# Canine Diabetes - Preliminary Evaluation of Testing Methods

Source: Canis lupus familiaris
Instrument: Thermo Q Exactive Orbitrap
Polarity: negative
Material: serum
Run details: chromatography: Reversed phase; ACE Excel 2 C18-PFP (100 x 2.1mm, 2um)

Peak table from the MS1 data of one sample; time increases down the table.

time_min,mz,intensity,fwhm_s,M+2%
1.73,320.9145,1.3e5,17,-
1.74,314.8973,3.1e5,22,-
1.74,89.0753,1.1e5,3,-
1.74,89.0095,2.2e5,16,-
1.76,253.0927,2.1e5,3,-
1.76,256.0938,1.7e5,4,-
1.76,288.8767,1.2e5,5,-
1.78,240.0124,3.8e5,4,3
1.78,301.9828,1.0e5,5,-
1.78,150.0170,1.0e5,4,-
1.79,206.0490,2.0e5,5,-
1.79,285.0111,1.4e5,4,-
1.79,290.8740,1.2e5,5,-
1.79,296.0633,1.1e5,2,-
1.79,164.0119,9.2e4,4,-
1.79,196.0226,6.5e5,5,-
1.79,257.9931,2.2e5,5,-
1.79,235.0083,1.9e5,4,-
1.79,185.9938,1.6e5,5,-
1.79,168.0178,1.6e5,3,-
1.79,279.0595,1.5e5,3,-
1.79,335.0492,7.0e5,2,-
1.79,278.9980,4.7e5,3,-
1.79,286.9700,3.0e5,3,-
1.79,318.0452,1.3e5,3,-
1.79,384.9587,1.1e5,3,-
1.80,166.0133,4.4e5,3,-
1.80,247.9843,3.1e5,5,-
1.80,126.0197,1.1e5,5,-
1.80,177.0403,1.1e5,8,-
1.80,296.9786,1.0e5,3,-
1.83,92.0066,1.6e5,9,-
1.83,71.0131,9.4e4,3,-
1.84,159.0298,1.2e5,8,-
1.84,88.8993,1.1e5,1,-
1.85,114.0560,9.2e4,4,-
1.85,198.0770,9.3e4,4,-
1.87,111.0086,2.8e5,4,-
1.88,302.9968,3.4e5,4,-
1.88,310.9687,1.7e5,4,-
1.88,288.9870,1.7e5,4,-
1.89,197.0397,3.6e5,4,-
1.89,193.0239,1.4e5,4,-
1.94,89.0749,1.4e5,1,-
1.95,137.0356,2.0e5,3,-
1.95,84.9902,1.5e5,17,-
1.96,183.0410,1.1e5,3,-
1.96,139.0512,9.8e4,3,-
1.96,88.8990,1.2e5,2,-
1.97,173.0455,9.4e4,5,-
1.97,92.0066,1.6e5,7,-
1.97,221.0543,1.6e5,3,-
1.98,203.0186,1.3e5,3,-
1.98,181.0366,3.9e5,3,-
1.99,147.0299,1.5e5,4,-
1.99,137.0469,1.4e5,3,-
1.99,136.0283,9.2e4,3,-
2.00,138.9643,1.0e5,2,-
2.01,236.9742,1.3e5,9,-
2.01,139.0491,9.6e4,1,-
2.02,88.9652,2.1e5,17,-
2.02,100.9878,1.7e5,16,-
2.02,161.0091,7.5e5,4,-
2.02,258.9558,1.8e5,10,-
2.02,115.0036,1.5e5,4,-
2.02,138.9643,1.3e5,1,-
2.03,79.9564,3.2e5,3,-
2.04,139.0503,1.3e5,4,-
2.04,89.0097,2.2e5,2,-
2.05,268.9649,2.0e5,13,-
2.05,140.0065,1.6e5,14,-
2.05,88.8987,1.2e5,1,-
2.05,197.8079,2.9e5,5,-
2.05,195.8108,2.2e5,6,-
2.05,129.0194,1.8e5,4,-
2.05,89.0751,1.7e5,2,-
2.05,257.8191,1.6e5,8,-
2.05,278.9798,1.5e5,31,-
2.05,255.8220,1.5e5,11,-
2.05,199.8049,1.3e5,5,-
2.05,88.9012,9.9e4,3,-
2.06,89.0767,1.2e5,1,-
2.06,178.9995,1.5e5,14,-
2.06,136.9916,1.3e5,13,-
2.07,250.9842,7.1e5,14,-
2.07,206.9943,5.0e5,14,-
2.07,204.9795,2.0e5,32,-
2.07,95.9514,1.1e5,13,-
2.07,79.9563,3.5e5,6,-
2.07,89.0097,2.0e5,3,-
2.07,356.9444,1.6e5,13,-
2.09,141.0109,2.9e5,14,-
2.09,111.9470,1.0e5,12,-
2.09,182.9967,2.2e5,13,-
2.10,147.0299,1.7e5,4,-
2.10,206.0491,1.0e5,4,-
2.10,171.0274,6.1e5,4,-
2.10,138.9641,1.4e5,3,-
2.10,215.0174,1.2e5,3,-
2.10,232.9978,2.5e5,3,-
